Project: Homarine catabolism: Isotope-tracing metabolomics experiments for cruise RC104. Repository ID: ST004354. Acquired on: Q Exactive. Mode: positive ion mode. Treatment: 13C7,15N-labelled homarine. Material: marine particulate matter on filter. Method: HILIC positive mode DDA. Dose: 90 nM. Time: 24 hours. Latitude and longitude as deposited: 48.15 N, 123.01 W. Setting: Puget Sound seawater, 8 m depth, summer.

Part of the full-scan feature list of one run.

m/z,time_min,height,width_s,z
138.987,14.39,7.7e3,14,-
132.150,14.39,7.5e3,42,-
306.095,14.39,6.7e3,24,-
222.911,14.44,1.6e4,6,-
229.199,14.44,7.9e3,188,-
224.979,14.46,5.1e4,7,-
238.888,14.46,3.2e4,6,-
223.945,14.46,3.1e4,6,-
340.904,14.46,2.9e4,6,-
298.947,14.46,2.1e4,6,-
315.959,14.46,1.7e4,8,-
142.054,14.46,9.6e3,21,-
166.014,14.49,5.3e4,7,-
262.888,14.49,4.8e4,6,-
284.197,14.49,4.8e4,205,-
338.924,14.49,4.8e4,7,-
297.897,14.49,4.4e4,6,-
285.964,14.49,4.4e4,7,-
183.965,14.49,2.3e4,7,-
520.355,14.49,2.0e4,20,1
322.946,14.49,2.0e4,7,-
428.989,14.49,1.4e4,4,-
158.912,14.49,1.4e4,10,-
257.153,14.51,4.9e4,7,-
309.039,14.51,2.9e4,6,-
257.932,14.51,2.8e4,4,-
486.859,14.51,2.8e4,6,-
412.891,14.51,2.4e4,6,-
281.008,14.51,1.9e4,4,-
396.914,14.51,1.8e4,4,-
371.865,14.51,1.8e4,4,-
222.119,14.51,1.6e4,6,-
270.148,14.53,3.0e4,7,-
136.062,14.53,2.7e4,288,-
601.852,14.53,2.0e4,6,-
716.846,14.53,1.5e4,6,-
352.259,14.53,1.0e4,15,-
191.103,14.53,7.0e3,11,-
324.217,14.53,7.0e3,21,-
128.118,14.53,6.7e3,21,-
492.323,14.53,6.3e3,58,-
184.073,14.53,6.1e3,22,-
123.049,14.56,1.1e4,58,-
102.536,14.56,7.9e3,147,-
101.083,14.56,7.4e3,11,-
146.075,14.56,6.9e3,31,-
371.327,14.56,6.2e3,14,-
135.102,14.58,1.1e4,260,-
145.985,14.58,1.0e4,43,-
199.169,14.58,9.2e3,57,-
125.071,14.60,1.6e4,108,-
278.012,14.63,1.1e4,20,-
252.144,14.63,8.1e3,21,-
223.050,14.63,7.7e3,182,-
482.902,14.63,6.9e3,23,-
215.146,14.63,6.8e3,23,-
138.066,14.63,6.3e3,17,-
190.050,14.63,5.7e3,11,-
274.274,14.65,1.4e4,29,-
95.044,14.65,1.3e4,80,-
234.185,14.65,1.2e4,51,-
75.094,14.65,9.5e3,51,-
179.162,14.65,7.5e3,53,-
151.096,14.65,7.0e3,23,-
192.175,14.65,6.7e3,10,-
208.191,14.65,6.5e3,14,-
98.080,14.65,5.8e3,40,-
467.922,14.68,2.1e4,20,-
179.010,14.68,2.1e4,23,-
313.143,14.68,1.3e4,275,-
599.954,14.68,1.2e4,19,-
134.032,14.68,1.2e4,18,-
880.987,14.68,1.1e4,18,1
195.959,14.68,1.0e4,24,-
170.096,14.68,8.0e3,26,-
484.960,14.68,7.7e3,18,-
95.019,14.68,7.4e3,89,-
222.967,14.68,7.2e3,23,-
199.189,14.68,7.0e3,34,-
485.895,14.68,7.0e3,10,-
652.978,14.68,6.7e3,22,-
130.967,14.68,6.3e3,10,-
345.989,14.70,3.6e4,11,-
249.018,14.70,3.2e4,16,-
261.997,14.70,3.0e4,30,-
712.952,14.70,2.8e4,36,-
177.948,14.70,1.6e4,30,-
713.886,14.70,1.6e4,22,-
765.993,14.70,1.3e4,14,1
810.907,14.70,1.1e4,20,-
132.632,14.70,1.0e4,17,-
826.984,14.70,9.3e3,11,-
268.951,14.70,9.2e3,23,-
133.425,14.70,8.9e3,16,-
828.880,14.70,8.2e3,23,-
252.021,14.70,7.5e3,15,-
714.948,14.70,7.1e3,16,-
94.547,14.70,6.4e3,10,-
247.015,14.70,6.3e3,8,-
336.326,14.70,6.2e3,41,-
483.908,14.70,6.2e3,5,-
460.982,14.72,4.6e4,12,-
650.500,14.72,3.3e4,19,-
483.899,14.72,3.2e4,17,-
364.014,14.72,3.2e4,12,-
580.920,14.72,3.1e4,20,-
261.004,14.72,3.1e4,32,-
826.884,14.72,2.5e4,24,-
651.498,14.72,2.4e4,14,1
535.506,14.72,2.3e4,14,1
350.932,14.72,2.3e4,17,-
232.999,14.72,2.1e4,9,-
310.952,14.72,2.1e4,19,-
695.913,14.72,2.0e4,33,1
711.988,14.72,1.6e4,14,-
231.995,14.72,1.5e4,11,-
596.994,14.72,1.4e4,13,-
254.973,14.72,1.4e4,19,-
91.055,14.72,1.4e4,71,-
409.932,14.72,1.4e4,14,-
252.013,14.72,1.3e4,12,-
256.263,14.72,1.1e4,50,-
368.942,14.72,1.1e4,16,-
708.496,14.72,1.1e4,9,-
278.962,14.72,9.8e3,26,-
391.047,14.72,9.6e3,37,-
621.034,14.72,9.6e3,20,-
243.207,14.72,7.3e3,193,-
651.000,14.72,6.9e3,14,-
187.126,14.72,6.8e3,21,-
88.022,14.72,6.8e3,46,-
110.060,14.72,6.7e3,101,-
121.076,14.72,6.7e3,70,-
420.331,14.72,6.7e3,16,-
101.079,14.72,6.6e3,119,-
319.988,14.72,6.3e3,19,-
111.541,14.72,5.9e3,11,-
482.965,14.74,4.2e4,23,-
597.959,14.74,4.2e4,36,-
880.488,14.74,3.3e4,23,-
881.486,14.74,3.2e4,22,1
823.490,14.74,1.3e4,12,-
220.970,14.74,1.2e4,32,-
690.971,14.74,1.2e4,11,-
582.916,14.74,1.2e4,16,-
228.232,14.74,1.1e4,66,-
175.123,14.74,1.1e4,65,-
296.935,14.74,6.2e3,17,-
367.971,14.76,4.9e4,20,-
823.989,14.76,4.5e4,16,-
60.058,14.76,3.5e4,30,-
245.024,14.76,1.7e4,34,-
577.972,14.76,1.6e4,13,-
827.946,14.76,1.5e4,34,-
294.975,14.76,1.4e4,23,-
466.926,14.76,1.2e4,20,-
263.994,14.76,1.1e4,30,-
251.915,14.76,9.2e3,22,-
462.978,14.76,8.2e3,13,-
464.876,14.76,8.2e3,22,-
231.992,14.76,7.2e3,12,-
195.123,14.76,7.0e3,32,-
369.967,14.76,6.5e3,23,-
317.991,14.79,4.0e4,23,1
276.053,14.79,3.4e4,16,-
134.034,14.79,1.2e4,12,-
277.965,14.79,9.4e3,26,-
139.979,14.79,7.9e3,27,-
223.005,14.79,7.8e3,22,-
226.180,14.79,7.5e3,155,-
230.084,14.79,7.3e3,54,-
450.888,14.79,7.3e3,27,-
76.040,14.79,7.1e3,23,-
579.870,14.79,6.6e3,17,-
183.160,14.79,5.9e3,43,-
235.950,14.81,2.6e4,26,-
697.909,14.81,1.1e4,17,-
128.071,14.81,1.1e4,63,-
83.056,14.81,9.3e3,73,-
208.170,14.81,8.9e3,74,-
146.081,14.81,7.9e3,70,-
168.123,14.81,6.2e3,33,-
158.081,14.81,5.8e3,31,-
219.978,14.83,1.5e4,26,-
204.995,14.83,1.4e4,27,-
83.066,14.83,9.9e3,21,-
74.101,14.85,8.1e3,72,-
146.075,14.85,7.6e3,26,-
72.085,14.85,6.9e3,47,-
221.008,14.87,3.6e4,33,-
158.154,14.87,1.1e4,230,-
193.134,14.87,9.1e3,53,-
710.474,14.87,7.9e3,24,-
109.101,14.87,6.4e3,8,-
214.110,14.89,8.6e3,7,-
138.055,14.89,7.0e3,43,-
203.998,14.92,1.2e4,34,-
355.368,14.92,8.6e3,51,-
94.547,14.92,8.2e3,18,-
88.022,14.92,7.0e3,22,-
